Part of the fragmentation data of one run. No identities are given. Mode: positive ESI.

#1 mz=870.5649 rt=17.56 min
m/e,rel. int.
459.217,15
460.223,15
461.230,7
492.250,5
519.239,13
520.242,18
531.239,15
532.242,21
533.254,67
534.257,17
561.247,5
591.258,7
592.266,57
593.274,100

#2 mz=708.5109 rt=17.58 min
m/e,rel. int.
383.148,5
439.211,26
495.150,3
495.188,3
495.274,100
551.338,40
607.401,7

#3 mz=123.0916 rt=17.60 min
m/e,rel. int.
53.038,1
54.042,1
55.054,4
65.038,2
67.042,5
67.054,2
79.054,5
80.049,2
80.057,8
81.070,2
82.065,31
108.068,2
108.076,3
123.092,100

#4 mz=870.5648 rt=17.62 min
m/e,rel. int.
459.218,55
460.226,23
492.251,22
505.223,11
516.252,10
519.239,68
520.247,16
531.238,80
532.246,11
533.254,68
560.242,13
577.244,10
591.259,37
592.267,100

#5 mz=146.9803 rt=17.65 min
m/e,rel. int.
64.927,100
79.054,4
105.954,13
123.964,6

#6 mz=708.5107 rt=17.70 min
m/e,rel. int.
383.148,3
384.150,3
439.211,16
440.214,23
495.274,50
496.188,3
496.277,100
551.337,12
552.341,47
608.404,9

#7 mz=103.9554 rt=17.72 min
m/e,rel. int.
58.065,21
60.081,100
62.929,24
81.982,4

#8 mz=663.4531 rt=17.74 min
m/e,rel. int.
327.079,3
383.142,15
439.204,46
495.266,100
551.329,12

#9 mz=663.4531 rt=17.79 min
m/e,rel. int.
136.062,2
327.078,3
383.141,16
439.203,51
495.266,100
551.328,12

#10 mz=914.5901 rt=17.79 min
m/e,rel. int.
119.086,3
475.214,4
501.232,13
503.248,77
519.242,2
521.259,47
531.243,2
547.237,11
548.239,3
549.255,100
563.271,5
577.285,17
607.263,4
855.585,18

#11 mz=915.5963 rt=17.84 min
m/e,rel. int.
503.242,84
504.246,81
515.243,26
521.253,41
522.256,45
531.238,86
549.248,98
550.251,100
559.233,58
577.279,54
591.258,85
659.359,45
856.577,32
915.596,42

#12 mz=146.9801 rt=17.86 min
m/e,rel. int.
64.927,100
79.054,5
105.954,12
123.964,6

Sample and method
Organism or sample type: Piper
Acquired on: Orbitrap ID-X
Preparation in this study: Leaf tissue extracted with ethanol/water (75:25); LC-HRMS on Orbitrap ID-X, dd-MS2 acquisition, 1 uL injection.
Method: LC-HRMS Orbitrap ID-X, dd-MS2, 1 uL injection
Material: leaf
Extract: ethanol/water 75:25
Study: Piper Plants LC-HRMS Screening
Repository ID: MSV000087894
